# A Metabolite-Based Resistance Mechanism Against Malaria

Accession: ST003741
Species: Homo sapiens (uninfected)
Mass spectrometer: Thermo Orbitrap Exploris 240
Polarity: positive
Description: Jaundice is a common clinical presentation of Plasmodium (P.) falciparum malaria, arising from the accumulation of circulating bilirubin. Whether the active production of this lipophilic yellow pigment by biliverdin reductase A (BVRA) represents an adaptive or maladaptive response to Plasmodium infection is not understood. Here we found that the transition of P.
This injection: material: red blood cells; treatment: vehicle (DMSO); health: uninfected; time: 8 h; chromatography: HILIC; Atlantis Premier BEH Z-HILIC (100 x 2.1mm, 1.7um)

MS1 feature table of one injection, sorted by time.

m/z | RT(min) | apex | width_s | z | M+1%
393.3384 | 0.12 | 1.2e5 | 37 | - | -
287.1538 | 0.15 | 8.0e4 | 42 | - | -
259.1226 | 0.20 | 6.7e4 | 42 | - | -
273.1382 | 0.38 | 1.4e5 | 42 | - | -
74.0971 | 0.67 | 7.8e4 | 4 | - | -
702.2123 | 0.71 | 1.4e5 | 5 | 1 | 56
680.4788 | 0.72 | 5.1e5 | 5 | 1 | 43
554.1750 | 0.72 | 3.2e5 | 5 | 1 | 36
663.4523 | 0.72 | 3.0e5 | 5 | 1 | 39
628.1936 | 0.72 | 2.1e5 | 5 | 1 | 54
707.4898 | 0.72 | 1.2e5 | 4 | - | -
721.5055 | 0.72 | 1.2e5 | 5 | 1 | 53
371.1005 | 0.72 | 9.5e4 | 5 | - | -
582.2063 | 0.72 | 7.1e4 | 4 | - | -
448.2897 | 0.74 | 3.4e5 | 5 | - | -
403.2319 | 0.74 | 3.3e5 | 5 | - | -
463.1298 | 0.74 | 7.7e4 | 5 | - | -
333.2994 | 0.75 | 3.4e5 | 5 | 1 | 20
468.3884 | 0.75 | 3.3e5 | 5 | 1 | 27
408.3676 | 0.75 | 3.0e5 | 6 | 1 | 17
482.4041 | 0.75 | 2.9e5 | 7 | 1 | 23
378.3571 | 0.75 | 2.6e5 | 5 | - | -
267.1715 | 0.75 | 2.5e5 | 5 | - | -
512.4147 | 0.75 | 2.2e5 | 7 | 1 | 39
377.3254 | 0.75 | 2.2e5 | 4 | - | -
452.3938 | 0.75 | 2.1e5 | 8 | 1 | 33
422.3832 | 0.75 | 2.1e5 | 5 | - | -
526.4302 | 0.75 | 2.1e5 | 7 | 1 | 43
364.3416 | 0.75 | 1.8e5 | 6 | - | -
319.2836 | 0.75 | 1.6e5 | 5 | - | -
570.4564 | 0.75 | 1.4e5 | 8 | - | -
750.4056 | 0.75 | 1.3e5 | 6 | - | -
363.3098 | 0.75 | 1.2e5 | 6 | - | -
600.4669 | 0.75 | 1.0e5 | 9 | - | -
366.3206 | 0.75 | 9.0e4 | 7 | - | -
440.3573 | 0.75 | 8.1e4 | 10 | - | -
370.2587 | 0.75 | 7.7e4 | 7 | - | -
644.4929 | 0.75 | 7.2e4 | 7 | - | -
556.4044 | 0.75 | 6.9e4 | 4 | - | -
424.3626 | 0.77 | 6.3e5 | 5 | 1 | 28
